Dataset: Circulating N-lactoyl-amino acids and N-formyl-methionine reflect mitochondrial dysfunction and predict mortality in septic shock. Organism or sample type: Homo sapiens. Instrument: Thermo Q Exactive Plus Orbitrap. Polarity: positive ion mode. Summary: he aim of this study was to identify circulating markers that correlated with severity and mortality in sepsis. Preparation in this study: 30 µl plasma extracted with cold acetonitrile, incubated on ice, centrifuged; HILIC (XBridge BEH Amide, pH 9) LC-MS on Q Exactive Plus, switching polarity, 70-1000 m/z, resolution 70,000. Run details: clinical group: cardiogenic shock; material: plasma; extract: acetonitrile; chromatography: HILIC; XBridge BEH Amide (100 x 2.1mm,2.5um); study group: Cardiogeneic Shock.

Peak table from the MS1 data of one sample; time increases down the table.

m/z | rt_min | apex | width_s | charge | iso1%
128.071 | 1.44 | 6.1e5 | 5 | - | -
223.169 | 1.44 | 3.0e5 | 6 | - | -
111.092 | 1.44 | 2.9e5 | 4 | - | -
253.216 | 1.44 | 2.0e5 | 6 | - | -
279.159 | 1.44 | 2.0e5 | 5 | - | -
128.107 | 1.44 | 1.6e5 | 8 | - | -
145.122 | 1.44 | 1.5e5 | 4 | - | -
581.239 | 1.46 | 9.2e5 | 3 | 1 | 50
80.049 | 1.46 | 9.0e5 | 8 | - | -
142.123 | 1.46 | 4.3e5 | 5 | - | -
118.086 | 1.46 | 4.2e5 | 5 | - | -
612.520 | 1.46 | 3.8e5 | 3 | - | -
130.086 | 1.46 | 3.0e5 | 7 | - | -
198.128 | 1.46 | 3.0e5 | 5 | - | -
183.102 | 1.46 | 2.7e5 | 4 | - | -
152.071 | 1.46 | 2.5e5 | 4 | - | -
610.503 | 1.46 | 1.1e5 | 5 | - | -
209.154 | 1.46 | 1.1e5 | 5 | - | -
816.589 | 1.48 | 9.7e5 | 5 | 1 | 42
820.583 | 1.48 | 9.7e5 | 6 | 1 | 45
363.216 | 1.48 | 8.6e5 | 6 | - | -
92.731 | 1.48 | 8.2e5 | 5 | - | -
662.025 | 1.48 | 6.1e5 | 5 | - | -
92.843 | 1.48 | 4.2e5 | 5 | - | -
774.543 | 1.48 | 4.2e5 | 5 | - | -
846.636 | 1.48 | 4.1e5 | 5 | - | -
850.668 | 1.48 | 3.3e5 | 11 | - | -
874.667 | 1.48 | 3.0e5 | 9 | - | -
92.507 | 1.48 | 2.8e5 | 5 | - | -
876.681 | 1.48 | 2.8e5 | 10 | 1 | 64
227.164 | 1.48 | 2.5e5 | 5 | - | -
872.651 | 1.48 | 2.3e5 | 6 | - | -
844.617 | 1.48 | 2.0e5 | 6 | - | -
88.288 | 1.50 | 7.5e5 | 6 | - | -
89.952 | 1.50 | 7.2e5 | 5 | - | -
450.248 | 1.50 | 6.7e5 | 5 | - | -
156.138 | 1.50 | 6.1e5 | 6 | - | -
848.652 | 1.50 | 5.3e5 | 7 | 1 | 58
85.173 | 1.50 | 3.1e5 | 5 | - | -
776.559 | 1.50 | 2.3e5 | 5 | - | -
174.149 | 1.50 | 2.1e5 | 5 | - | -
195.639 | 1.50 | 2.1e5 | 5 | - | -
148.000 | 1.50 | 1.9e5 | 7 | - | -
85.508 | 1.50 | 1.8e5 | 5 | - | -
778.574 | 1.50 | 1.5e5 | 12 | - | -
310.155 | 1.50 | 1.5e5 | 9 | - | -
798.597 | 1.52 | 9.4e5 | 7 | 1 | 49
84.619 | 1.52 | 9.4e5 | 5 | - | -
792.552 | 1.52 | 9.1e5 | 7 | 1 | 36
754.539 | 1.52 | 6.3e5 | 7 | 1 | 58
750.543 | 1.52 | 5.2e5 | 8 | - | -
748.526 | 1.52 | 4.3e5 | 6 | - | -
86.726 | 1.52 | 4.3e5 | 5 | - | -
778.537 | 1.52 | 3.3e5 | 11 | - | -
752.558 | 1.52 | 3.0e5 | 11 | - | -
221.128 | 1.52 | 2.5e5 | 5 | - | -
842.637 | 1.52 | 2.4e5 | 20 | - | -
764.522 | 1.54 | 9.8e5 | 8 | 1 | 64
125.000 | 1.54 | 7.1e5 | 6 | - | -
84.060 | 1.54 | 6.8e5 | 6 | - | -
89.728 | 1.54 | 6.6e5 | 7 | - | -
98.984 | 1.54 | 6.1e5 | 12 | - | -
90.289 | 1.54 | 5.5e5 | 8 | - | -
800.612 | 1.54 | 4.0e5 | 11 | 1 | 56
87.621 | 1.54 | 3.9e5 | 8 | - | -
84.171 | 1.54 | 3.1e5 | 5 | - | -
794.567 | 1.54 | 2.9e5 | 7 | - | -
85.841 | 1.54 | 2.8e5 | 7 | - | -
196.143 | 1.54 | 1.4e5 | 8 | - | -
86.095 | 1.54 | 1.4e5 | 18 | - | -
770.567 | 1.56 | 9.0e5 | 8 | 1 | 61
740.523 | 1.56 | 7.0e5 | 7 | 1 | 59
189.639 | 1.56 | 6.4e5 | 8 | 2 | 18
718.572 | 1.56 | 5.6e5 | 8 | 1 | 66
766.536 | 1.56 | 5.1e5 | 8 | 1 | 58
84.730 | 1.56 | 5.0e5 | 8 | - | -
81.393 | 1.56 | 4.0e5 | 6 | - | -
724.526 | 1.56 | 3.6e5 | 6 | - | -
431.315 | 1.56 | 2.9e5 | 6 | - | -
90.400 | 1.56 | 2.6e5 | 8 | - | -
716.558 | 1.56 | 2.2e5 | 7 | - | -
82.726 | 1.56 | 2.2e5 | 8 | - | -
81.169 | 1.56 | 1.8e5 | 5 | - | -
81.504 | 1.56 | 1.7e5 | 6 | - | -
828.611 | 1.56 | 1.7e5 | 8 | - | -
851.669 | 1.56 | 1.6e5 | 12 | - | -
196.647 | 1.56 | 1.6e5 | 7 | - | -
191.081 | 1.56 | 1.6e5 | 9 | - | -
82.730 | 1.56 | 1.5e5 | 7 | - | -
87.733 | 1.56 | 1.1e5 | 8 | - | -
742.537 | 1.58 | 7.2e5 | 6 | 1 | 45
135.101 | 1.58 | 3.7e5 | 11 | - | -
184.067 | 1.58 | 3.3e5 | 13 | - | -
704.523 | 1.58 | 2.6e5 | 5 | - | -
189.890 | 1.58 | 2.5e5 | 8 | - | -
753.561 | 1.58 | 1.8e5 | 11 | - | -
71.072 | 1.58 | 9.1e4 | 11 | - | -
125.000 | 1.60 | 6.6e5 | 9 | - | -
329.232 | 1.60 | 6.4e5 | 5 | - | -
130.065 | 1.60 | 6.1e5 | 8 | - | -
815.629 | 1.60 | 4.3e5 | 12 | - | -
720.588 | 1.60 | 3.8e5 | 7 | 1 | 56
631.979 | 1.60 | 3.2e5 | 4 | - | -
720.552 | 1.60 | 2.2e5 | 7 | - | -
796.524 | 1.60 | 2.1e5 | 11 | - | -
300.134 | 1.60 | 2.1e5 | 15 | - | -
87.396 | 1.60 | 2.0e5 | 11 | - | -
798.563 | 1.60 | 1.6e5 | 5 | - | -
185.076 | 1.60 | 1.5e5 | 14 | - | -
81.617 | 1.60 | 1.2e5 | 5 | - | -
162.999 | 1.60 | 1.2e5 | 6 | - | -
398.326 | 1.62 | 8.5e5 | 5 | - | -
904.589 | 1.62 | 7.8e5 | 5 | 1 | 47
783.635 | 1.62 | 6.2e5 | 5 | 1 | 63
401.345 | 1.62 | 4.4e5 | 5 | - | -
627.534 | 1.62 | 4.4e5 | 5 | 1 | 46
78.285 | 1.62 | 4.1e5 | 5 | - | -
428.374 | 1.62 | 4.0e5 | 5 | - | -
781.619 | 1.62 | 3.6e5 | 5 | - | -
78.061 | 1.62 | 3.3e5 | 5 | - | -
755.605 | 1.62 | 3.1e5 | 5 | - | -
647.512 | 1.62 | 3.1e5 | 5 | - | -
448.342 | 1.62 | 2.9e5 | 4 | - | -
396.310 | 1.62 | 2.9e5 | 5 | - | -
715.575 | 1.62 | 2.5e5 | 5 | - | -
422.326 | 1.62 | 2.5e5 | 5 | - | -
75.059 | 1.62 | 2.4e5 | 5 | - | -
81.064 | 1.62 | 2.3e5 | 5 | - | -
540.498 | 1.62 | 2.3e5 | 4 | - | -
805.619 | 1.62 | 2.1e5 | 4 | - | -
725.559 | 1.62 | 2.1e5 | 5 | - | -
687.543 | 1.62 | 2.0e5 | 5 | - | -
87.622 | 1.62 | 2.0e5 | 6 | - | -
777.582 | 1.62 | 2.0e5 | 5 | - | -
167.106 | 1.62 | 1.8e5 | 9 | - | -
800.578 | 1.62 | 1.6e5 | 4 | - | -
104.106 | 1.62 | 1.1e5 | 18 | - | -
81.175 | 1.62 | 9.6e4 | 5 | - | -
85.027 | 1.62 | 9.1e4 | 8 | - | -
372.311 | 1.64 | 5.1e5 | 4 | - | -
818.637 | 1.64 | 4.2e5 | 9 | 1 | 45
799.668 | 1.64 | 4.1e5 | 6 | 1 | 41
844.653 | 1.64 | 3.3e5 | 15 | 1 | 55
86.096 | 1.64 | 3.2e5 | 24 | - | -
717.588 | 1.64 | 3.0e5 | 6 | - | -
592.469 | 1.64 | 3.0e5 | 7 | - | -
394.295 | 1.64 | 2.6e5 | 5 | - | -
90.183 | 1.64 | 1.9e5 | 6 | - | -
203.081 | 1.64 | 1.4e5 | 7 | - | -
216.159 | 1.64 | 8.0e4 | 12 | - | -
480.344 | 1.66 | 8.9e5 | 6 | 1 | 28
550.387 | 1.66 | 5.7e5 | 5 | - | -
572.371 | 1.66 | 3.3e5 | 5 | 1 | 38
199.001 | 1.66 | 2.9e5 | 59 | - | -
365.232 | 1.66 | 2.5e5 | 13 | - | -
538.386 | 1.66 | 1.9e5 | 5 | - | -
90.091 | 1.66 | 1.6e5 | 74 | - | -
136.076 | 1.66 | 1.5e5 | 13 | - | -
506.361 | 1.66 | 1.4e5 | 8 | - | -
840.622 | 1.66 | 1.4e5 | 9 | - | -
201.160 | 1.66 | 1.0e5 | 8 | - | -
146.060 | 1.66 | 1.0e5 | 18 | - | -
85.028 | 1.66 | 1.0e5 | 5 | - | -
843.639 | 1.66 | 9.8e4 | 11 | - | -
566.453 | 1.66 | 8.2e4 | 5 | - | -
80.049 | 1.68 | 8.4e5 | 4 | - | -
548.370 | 1.68 | 8.2e5 | 5 | 1 | 33
582.423 | 1.68 | 4.2e5 | 5 | - | -
358.295 | 1.68 | 3.3e5 | 5 | - | -
192.105 | 1.68 | 3.0e5 | 4 | - | -
285.123 | 1.68 | 2.6e5 | 24 | - | -
284.116 | 1.68 | 2.1e5 | 20 | - | -
582.245 | 1.68 | 1.6e5 | 23 | - | -
200.996 | 1.68 | 1.4e5 | 6 | - | -
128.107 | 1.68 | 1.3e5 | 14 | - | -
356.279 | 1.70 | 3.6e5 | 4 | - | -
580.409 | 1.70 | 3.5e5 | 5 | - | -
478.329 | 1.70 | 3.3e5 | 6 | - | -
438.297 | 1.70 | 2.8e5 | 4 | - | -
780.455 | 1.70 | 1.4e5 | 6 | - | -
536.371 | 1.70 | 1.2e5 | 5 | - | -
166.062 | 1.70 | 1.2e5 | 5 | - | -
868.651 | 1.70 | 9.2e4 | 9 | - | -
228.232 | 1.70 | 7.1e4 | 44 | - | -
93.021 | 1.70 | 6.3e4 | 71 | - | -
95.085 | 1.70 | 4.8e4 | 40 | - | -
528.310 | 1.72 | 7.0e5 | 6 | 1 | 33
578.392 | 1.72 | 6.6e5 | 6 | 1 | 31
104.107 | 1.72 | 5.0e5 | 5 | - | -
508.340 | 1.72 | 3.7e5 | 8 | - | -
124.083 | 1.72 | 2.5e5 | 6 | - | -
366.263 | 1.72 | 1.9e5 | 5 | - | -
504.346 | 1.72 | 9.0e4 | 8 | - | -
279.159 | 1.72 | 7.1e4 | 96 | - | -
504.309 | 1.74 | 4.6e5 | 6 | 1 | 37
416.316 | 1.74 | 3.1e5 | 5 | - | -
205.086 | 1.74 | 8.7e4 | 72 | - | -
500.276 | 1.76 | 2.7e5 | 7 | - | -
340.248 | 1.76 | 2.5e5 | 6 | - | -
330.264 | 1.76 | 1.7e5 | 4 | - | -
873.773 | 1.76 | 1.6e5 | 30 | - | -
281.247 | 1.76 | 4.5e4 | 11 | - | -
454.292 | 1.78 | 7.8e5 | 8 | 1 | 26
184.060 | 1.78 | 1.5e5 | 13 | - | -
414.321 | 1.78 | 8.1e4 | 7 | - | -
366.236 | 1.78 | 6.3e4 | 6 | - | -
476.277 | 1.80 | 1.9e5 | 7 | - | -
195.113 | 1.80 | 1.8e5 | 8 | - | -
132.102 | 1.80 | 1.3e5 | 12 | - | -
898.784 | 1.80 | 1.2e5 | 30 | - | -
878.697 | 1.80 | 8.2e4 | 26 | - | -
870.753 | 1.80 | 5.7e4 | 15 | - | -
179.118 | 1.82 | 9.8e5 | 8 | 1 | 10
400.342 | 1.82 | 6.2e5 | 7 | - | -
122.096 | 1.82 | 2.7e5 | 13 | - | -
673.528 | 1.82 | 2.4e5 | 7 | - | -
175.034 | 1.82 | 2.0e5 | 11 | - | -
145.076 | 1.82 | 1.8e5 | 13 | - | -
627.534 | 1.82 | 1.6e5 | 6 | 1 | 34
725.557 | 1.82 | 1.5e5 | 17 | 1 | 42
677.550 | 1.82 | 1.4e5 | 6 | - | -
589.302 | 1.82 | 1.1e5 | 22 | - | -
78.285 | 1.82 | 8.6e4 | 6 | - | -
846.754 | 1.82 | 8.2e4 | 27 | 1 | 62
422.326 | 1.82 | 8.2e4 | 5 | - | -
715.574 | 1.82 | 7.6e4 | 5 | - | -
452.277 | 1.82 | 6.9e4 | 6 | - | -
180.102 | 1.82 | 6.1e4 | 7 | - | -
154.086 | 1.82 | 5.7e4 | 11 | - | -
75.059 | 1.82 | 5.4e4 | 5 | - | -
741.528 | 1.82 | 5.2e4 | 13 | - | -
751.572 | 1.82 | 4.4e4 | 8 | - | -
218.092 | 1.84 | 9.2e5 | 15 | 1 | 12
137.071 | 1.84 | 4.1e5 | 34 | 1 | 11
872.769 | 1.84 | 2.6e5 | 33 | - | -
173.071 | 1.84 | 2.0e5 | 33 | - | -
144.102 | 1.84 | 2.0e5 | 11 | - | -
355.082 | 1.84 | 1.8e5 | 11 | - | -
412.305 | 1.84 | 1.1e5 | 7 | - | -
901.803 | 1.84 | 9.9e4 | 33 | - | -
880.590 | 1.84 | 9.3e4 | 8 | - | -
723.541 | 1.84 | 9.0e4 | 18 | 1 | 58
102.055 | 1.84 | 8.4e4 | 13 | - | -
647.512 | 1.84 | 8.2e4 | 7 | - | -
540.366 | 1.84 | 8.0e4 | 10 | - | -
199.180 | 1.84 | 6.5e4 | 86 | - | -
399.330 | 1.84 | 5.7e4 | 6 | - | -
196.144 | 1.84 | 5.5e4 | 34 | - | -
798.538 | 1.84 | 5.1e4 | 16 | - | -
132.044 | 1.84 | 5.0e4 | 18 | - | -
191.008 | 1.84 | 4.3e4 | 6 | - | -
594.485 | 1.84 | 3.3e4 | 6 | - | -
86.060 | 1.86 | 3.6e5 | 11 | - | -
192.159 | 1.86 | 3.3e5 | 12 | - | -
372.311 | 1.86 | 1.7e5 | 8 | - | -
187.144 | 1.86 | 1.0e5 | 13 | - | -
149.071 | 1.86 | 1.0e5 | 11 | - | -
394.295 | 1.86 | 8.6e4 | 8 | - | -
157.975 | 1.86 | 6.1e4 | 39 | - | -
364.142 | 1.86 | 5.1e4 | 17 | - | -
109.101 | 1.86 | 4.7e4 | 32 | - | -
605.237 | 1.86 | 4.3e4 | 12 | - | -
551.390 | 1.86 | 3.3e4 | 7 | - | -
913.795 | 1.88 | 6.8e4 | 23 | - | -
169.097 | 1.88 | 5.7e4 | 8 | - | -
155.107 | 1.88 | 5.4e4 | 14 | - | -
333.075 | 1.88 | 4.2e4 | 8 | - | -
878.807 | 1.88 | 4.1e4 | 35 | - | -
181.072 | 1.90 | 3.3e5 | 13 | - | -
144.982 | 1.90 | 9.3e4 | 23 | - | -
141.066 | 1.90 | 6.6e4 | 12 | - | -
172.083 | 1.90 | 4.5e4 | 5 | - | -
208.064 | 1.90 | 4.4e4 | 13 | - | -
231.149 | 1.90 | 4.4e4 | 10 | - | -
114.055 | 1.90 | 3.7e4 | 24 | - | -
89.035 | 1.90 | 3.5e4 | 37 | - | -
178.090 | 1.92 | 3.7e5 | 12 | 1 | 12
72.081 | 1.92 | 3.6e5 | 45 | - | -
369.351 | 1.92 | 1.0e5 | 18 | - | -
899.788 | 1.92 | 7.0e4 | 25 | - | -
303.101 | 1.92 | 6.7e4 | 15 | - | -
849.772 | 1.92 | 6.7e4 | 24 | - | -
190.090 | 1.92 | 6.4e4 | 13 | - | -
345.231 | 1.92 | 6.4e4 | 15 | - | -
170.071 | 1.92 | 4.3e4 | 15 | - | -
666.618 | 1.92 | 3.6e4 | 7 | - | -
874.785 | 1.94 | 5.1e5 | 35 | - | -
256.175 | 1.94 | 7.8e4 | 12 | - | -
352.165 | 1.94 | 6.1e4 | 32 | - | -
879.740 | 1.94 | 5.9e4 | 22 | - | -
600.281 | 1.94 | 3.8e4 | 69 | - | -
513.338 | 1.94 | 3.3e4 | 18 | - | -
175.087 | 1.96 | 7.2e5 | 21 | 1 | 12
388.254 | 1.96 | 4.3e5 | 17 | 1 | 17
476.306 | 1.96 | 2.7e5 | 20 | - | -
158.060 | 1.96 | 1.5e5 | 40 | - | -
916.814 | 1.96 | 8.1e4 | 30 | - | -
283.175 | 1.96 | 6.8e4 | 13 | - | -
414.336 | 1.96 | 5.8e4 | 25 | - | -
590.323 | 1.96 | 4.9e4 | 11 | - | -
833.650 | 1.96 | 4.8e4 | 16 | - | -
567.324 | 1.96 | 4.4e4 | 30 | - | -
941.826 | 1.96 | 4.1e4 | 26 | - | -
359.124 | 1.96 | 4.1e4 | 10 | - | -
184.170 | 1.96 | 3.8e4 | 6 | - | -
582.295 | 1.96 | 3.7e4 | 6 | - | -
89.071 | 1.96 | 3.4e4 | 20 | - | -
239.149 | 1.98 | 2.0e5 | 15 | - | -
300.201 | 1.98 | 1.5e5 | 16 | - | -
142.086 | 1.98 | 1.4e5 | 13 | - | -
161.018 | 1.98 | 1.3e5 | 12 | - | -
560.310 | 1.98 | 8.8e4 | 11 | - | -
195.123 | 2.00 | 4.2e5 | 13 | - | -
432.280 | 2.00 | 3.1e5 | 18 | - | -
302.215 | 2.00 | 1.2e5 | 29 | - | -
562.327 | 2.00 | 9.9e4 | 16 | - | -
227.175 | 2.00 | 6.1e4 | 16 | - | -
296.135 | 2.00 | 4.6e4 | 12 | - | -
152.082 | 2.00 | 4.1e4 | 7 | - | -
344.228 | 2.02 | 3.3e5 | 16 | - | -
477.310 | 2.02 | 5.9e4 | 18 | - | -
135.092 | 2.02 | 5.6e4 | 17 | - | -
214.090 | 2.02 | 4.7e4 | 84 | - | -
89.060 | 2.02 | 3.9e4 | 10 | - | -
151.096 | 2.04 | 2.4e5 | 12 | - | -
900.800 | 2.04 | 1.7e5 | 34 | - | -
915.811 | 2.04 | 1.3e5 | 32 | - | -
168.123 | 2.04 | 7.9e4 | 11 | - | -
178.086 | 2.04 | 5.8e4 | 22 | - | -
472.275 | 2.04 | 4.6e4 | 10 | - | -
914.799 | 2.04 | 4.6e4 | 21 | - | -
327.201 | 2.04 | 4.2e4 | 13 | - | -
579.395 | 2.04 | 3.3e4 | 13 | - | -
243.181 | 2.06 | 3.8e5 | 13 | 1 | 11
875.788 | 2.06 | 2.6e5 | 36 | - | -
564.358 | 2.06 | 2.3e5 | 21 | 1 | 26
608.385 | 2.06 | 1.7e5 | 22 | 1 | 39
125.107 | 2.06 | 1.7e5 | 13 | - | -
379.249 | 2.06 | 1.6e5 | 27 | - | -
337.142 | 2.06 | 1.3e5 | 44 | - | -
165.066 | 2.06 | 1.2e5 | 13 | - | -
604.353 | 2.06 | 1.0e5 | 21 | 1 | 39
560.329 | 2.06 | 8.1e4 | 20 | - | -
335.222 | 2.06 | 8.1e4 | 22 | - | -
433.283 | 2.06 | 6.9e4 | 16 | - | -
917.824 | 2.06 | 6.7e4 | 32 | - | -
79.021 | 2.06 | 5.9e4 | 9 | - | -
173.078 | 2.06 | 5.8e4 | 12 | - | -
173.128 | 2.06 | 5.0e4 | 12 | - | -
653.415 | 2.06 | 5.0e4 | 23 | - | -
223.084 | 2.06 | 4.7e4 | 12 | - | -
140.068 | 2.06 | 4.5e4 | 6 | - | -
478.197 | 2.06 | 3.9e4 | 43 | - | -
313.154 | 2.06 | 3.8e4 | 28 | - | -
399.347 | 2.06 | 3.5e4 | 48 | - | -
126.091 | 2.08 | 4.7e5 | 12 | 1 | 9
876.798 | 2.08 | 2.5e5 | 41 | 1 | 53
421.259 | 2.08 | 2.4e5 | 26 | 2 | 44
207.110 | 2.08 | 2.1e5 | 13 | - | -
244.191 | 2.08 | 1.9e5 | 24 | - | -
226.180 | 2.08 | 1.8e5 | 23 | - | -
780.457 | 2.08 | 1.3e5 | 17 | - | -
902.814 | 2.08 | 1.2e5 | 34 | 1 | 60
627.534 | 2.08 | 1.1e5 | 11 | 1 | 45
143.118 | 2.08 | 1.1e5 | 13 | - | -
355.220 | 2.08 | 8.5e4 | 23 | - | -
97.040 | 2.08 | 8.1e4 | 53 | - | -
736.432 | 2.08 | 7.6e4 | 22 | - | -
147.055 | 2.08 | 6.9e4 | 41 | - | -
148.039 | 2.08 | 6.0e4 | 37 | - | -
197.001 | 2.08 | 5.8e4 | 49 | - | -
98.060 | 2.08 | 5.2e4 | 45 | - | -
186.125 | 2.08 | 4.9e4 | 12 | - | -
887.563 | 2.08 | 4.3e4 | 5 | - | -
213.160 | 2.08 | 4.1e4 | 73 | - | -
223.144 | 2.08 | 4.0e4 | 16 | - | -
101.060 | 2.08 | 3.5e4 | 13 | - | -
904.590 | 2.10 | 2.1e5 | 10 | 1 | 49
83.060 | 2.10 | 1.8e5 | 56 | - | -
377.233 | 2.10 | 1.6e5 | 26 | 2 | 46
648.379 | 2.10 | 1.1e5 | 23 | 1 | 39
692.406 | 2.10 | 8.9e4 | 24 | 1 | 40
126.066 | 2.10 | 8.6e4 | 12 | - | -
506.360 | 2.10 | 7.0e4 | 10 | - | -
119.090 | 2.10 | 5.9e4 | 81 | - | -
116.107 | 2.10 | 5.6e4 | 83 | - | -
129.052 | 2.10 | 4.4e4 | 9 | - | -
326.709 | 2.10 | 4.1e4 | 9 | - | -
647.512 | 2.10 | 3.9e4 | 7 | - | -
399.246 | 2.12 | 2.1e5 | 22 | - | -
104.107 | 2.12 | 1.6e5 | 13 | - | -
124.897 | 2.12 | 1.2e5 | 17 | - | -
848.769 | 2.12 | 1.1e5 | 36 | - | -
676.005 | 2.12 | 6.8e4 | 21 | - | -
317.056 | 2.12 | 6.4e4 | 44 | - | -
256.263 | 2.12 | 5.8e4 | 44 | - | -
174.112 | 2.12 | 5.4e4 | 35 | - | -
740.463 | 2.12 | 5.2e4 | 19 | - | -
329.005 | 2.12 | 4.7e4 | 83 | - | -
199.108 | 2.12 | 4.5e4 | 17 | - | -
